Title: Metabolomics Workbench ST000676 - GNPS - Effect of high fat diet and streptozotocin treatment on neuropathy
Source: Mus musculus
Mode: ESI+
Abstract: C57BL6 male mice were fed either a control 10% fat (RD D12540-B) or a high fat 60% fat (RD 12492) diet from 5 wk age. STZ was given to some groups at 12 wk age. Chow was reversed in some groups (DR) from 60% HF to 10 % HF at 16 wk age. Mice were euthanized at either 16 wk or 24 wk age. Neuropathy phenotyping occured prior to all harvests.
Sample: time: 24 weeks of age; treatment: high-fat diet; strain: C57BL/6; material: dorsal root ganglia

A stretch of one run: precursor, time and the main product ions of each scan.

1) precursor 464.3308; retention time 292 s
STRONG (> 20 %): 59.063, 74.097, 446.382, 447.407
WEAK (≤ 20 %): 111.095, 149.020, 282.308, 320.290, 431.097, 446.404

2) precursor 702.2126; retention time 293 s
STRONG (> 20 %): 355.070, 371.100, 429.089, 445.121, 702.215
WEAK (≤ 20 %): 223.061, 266.999, 281.050, 341.018, 667.179

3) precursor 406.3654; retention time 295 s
STRONG (> 20 %): 282.318, 406.367
WEAK (≤ 20 %): 116.051, 123.082, 281.049, 335.349, 346.016, 350.351, 388.317, 388.362

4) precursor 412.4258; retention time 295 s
STRONG (> 20 %): 59.063, 296.326, 324.311, 338.376, 354.371, 394.410, 395.392
WEAK (≤ 20 %): 284.296, 323.326, 377.343

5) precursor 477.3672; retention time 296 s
STRONG (> 20 %): 59.062, 477.367
WEAK (≤ 20 %): 86.101, 102.130, 272.329, 459.432, 460.285

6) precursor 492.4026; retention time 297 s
STRONG (> 20 %): 102.128, 492.409
WEAK (≤ 20 %): 60.083, 74.097, 363.171, 419.227, 419.239, 446.470, 475.292, 475.334

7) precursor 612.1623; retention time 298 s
STRONG (> 20 %): 281.053, 300.327, 355.071, 612.159
WEAK (≤ 20 %): 223.061, 266.999, 297.079, 371.100, 505.081, 595.134

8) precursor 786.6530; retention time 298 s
STRONG (> 20 %): 300.326, 431.271, 487.334, 786.654
WEAK (≤ 20 %): 319.146, 375.208

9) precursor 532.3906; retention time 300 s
STRONG (> 20 %): 375.208, 431.265, 487.334, 532.385
WEAK (≤ 20 %): 235.216, 319.133, 319.147, 319.164, 431.283, 474.393

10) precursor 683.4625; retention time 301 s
STRONG (> 20 %): 683.458
WEAK (≤ 20 %): 59.064, 281.048, 300.328, 301.325, 383.332, 384.325, 384.345, 405.380, 666.472

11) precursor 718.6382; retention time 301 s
STRONG (> 20 %): 184.074, 300.326
WEAK (≤ 20 %): 185.074, 419.310, 577.516, 603.540, 700.541

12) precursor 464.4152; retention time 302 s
STRONG (> 20 %): 74.098, 282.313, 406.370
WEAK (≤ 20 %): 125.060, 419.319, 423.327, 446.410, 446.438, 447.372, 447.402
